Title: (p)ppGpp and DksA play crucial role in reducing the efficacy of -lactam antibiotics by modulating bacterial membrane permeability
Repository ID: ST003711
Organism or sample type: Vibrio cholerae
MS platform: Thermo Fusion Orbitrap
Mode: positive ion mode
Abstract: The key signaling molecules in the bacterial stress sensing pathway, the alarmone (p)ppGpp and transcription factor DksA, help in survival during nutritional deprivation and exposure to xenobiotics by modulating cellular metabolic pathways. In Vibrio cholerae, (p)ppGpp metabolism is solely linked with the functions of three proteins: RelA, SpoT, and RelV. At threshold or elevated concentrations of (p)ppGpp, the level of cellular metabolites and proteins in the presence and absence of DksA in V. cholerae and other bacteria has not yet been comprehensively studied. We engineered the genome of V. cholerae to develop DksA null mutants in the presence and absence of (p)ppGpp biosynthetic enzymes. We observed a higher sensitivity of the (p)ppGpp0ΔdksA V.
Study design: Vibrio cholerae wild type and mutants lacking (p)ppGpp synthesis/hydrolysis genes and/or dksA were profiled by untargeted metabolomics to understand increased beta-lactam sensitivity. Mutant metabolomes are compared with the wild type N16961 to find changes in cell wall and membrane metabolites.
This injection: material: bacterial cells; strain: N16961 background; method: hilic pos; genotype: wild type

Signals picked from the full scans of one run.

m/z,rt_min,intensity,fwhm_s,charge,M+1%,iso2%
717.3986,21.39,6.1e3,14,-,-,-
583.5102,21.42,6.8e3,94,-,-,-
178.1227,21.45,5.1e4,60,1,12,-
659.4400,21.45,8.5e3,87,-,-,-
157.1336,21.45,7.4e3,115,-,-,-
409.2716,21.45,7.2e3,92,-,-,-
282.2792,21.45,6.1e3,27,-,-,-
381.2174,21.48,6.9e3,25,-,-,-
368.2415,21.48,6.8e3,71,-,-,-
403.1106,21.48,6.4e3,20,-,-,-
971.1725,21.48,5.9e3,18,-,-,-
627.4922,21.51,7.1e3,48,-,-,-
323.2986,21.51,6.8e3,43,-,-,-
181.1699,21.51,6.3e3,32,-,-,-
144.1213,21.57,8.5e3,135,-,-,-
403.6971,21.60,6.2e3,73,-,-,-
390.7289,21.68,7.3e3,53,-,-,-
101.0962,21.71,6.7e3,103,-,-,-
101.1074,21.74,1.2e4,105,-,-,-
438.6312,21.74,6.5e3,23,-,-,-
184.1444,21.77,5.8e4,131,-,-,-
871.4801,21.77,6.5e3,14,-,-,-
155.1179,21.77,6.4e3,98,-,-,-
712.3455,21.80,6.7e3,67,-,-,-
113.0598,21.80,6.4e3,21,-,-,-
502.2436,21.83,6.1e3,12,-,-,-
848.5534,21.89,6.0e3,27,-,-,-
178.1339,21.92,2.0e4,32,-,-,-
145.1336,21.92,6.1e3,44,-,-,-
946.2480,21.92,5.9e3,27,-,-,-
932.2715,21.98,7.2e3,52,-,-,-
110.0602,21.98,6.3e3,43,-,-,-
701.4093,21.98,5.9e3,20,-,-,-
185.1478,22.01,8.0e3,60,-,-,-
913.3392,22.04,6.8e3,25,-,-,-
990.1044,22.07,7.1e3,32,-,-,-
390.7288,22.10,6.8e3,52,-,-,-
865.5643,22.10,6.4e3,28,-,-,-
128.1435,22.13,2.5e4,39,-,-,-
799.7428,22.13,6.2e3,25,-,-,-
